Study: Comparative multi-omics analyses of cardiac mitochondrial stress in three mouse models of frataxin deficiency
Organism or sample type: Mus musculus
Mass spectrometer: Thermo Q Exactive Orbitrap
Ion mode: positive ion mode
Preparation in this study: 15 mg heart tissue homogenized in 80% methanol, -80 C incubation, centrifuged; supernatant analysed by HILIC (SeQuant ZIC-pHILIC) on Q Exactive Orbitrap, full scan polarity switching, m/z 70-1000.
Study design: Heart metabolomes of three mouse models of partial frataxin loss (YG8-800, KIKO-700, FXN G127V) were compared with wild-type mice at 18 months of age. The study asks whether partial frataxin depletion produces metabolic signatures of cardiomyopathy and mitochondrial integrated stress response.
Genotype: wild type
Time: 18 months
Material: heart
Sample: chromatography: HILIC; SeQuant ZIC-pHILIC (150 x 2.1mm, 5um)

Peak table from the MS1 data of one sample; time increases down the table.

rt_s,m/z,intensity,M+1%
22,153.066,3.0e4,-
30,153.066,3.1e4,-
45,125.071,4.5e5,-
55,130.123,7.4e4,-
58,101.107,2.7e4,-
62,125.071,4.1e5,-
64,153.066,2.5e4,-
74,125.071,3.8e5,-
81,125.071,3.7e5,-
82,158.096,2.7e5,-
85,115.123,5.8e4,-
86,125.071,3.4e5,-
95,153.066,2.7e4,-
96,104.070,2.6e5,-
96,144.927,3.3e4,-
97,80.948,5.6e4,-
101,128.953,1.8e5,-
107,654.331,9.0e4,38
107,776.231,3.1e4,66
108,536.165,1.0e5,46
108,684.202,9.6e4,63
108,610.183,8.9e4,60
108,758.220,8.0e4,70
108,554.175,7.6e4,53
108,628.194,6.8e4,61
108,702.212,4.6e4,69
108,463.130,4.2e4,32
108,832.239,4.1e4,-
108,223.063,2.7e4,-
109,371.101,4.0e4,31
109,480.156,4.0e4,45
109,833.240,3.9e4,73
109,906.257,2.9e4,86
111,125.071,2.9e5,-
111,398.240,2.2e5,-
111,768.537,2.1e5,49
111,449.348,1.6e5,27
111,421.316,1.5e5,24
111,414.214,5.0e4,-
111,409.280,4.6e4,-
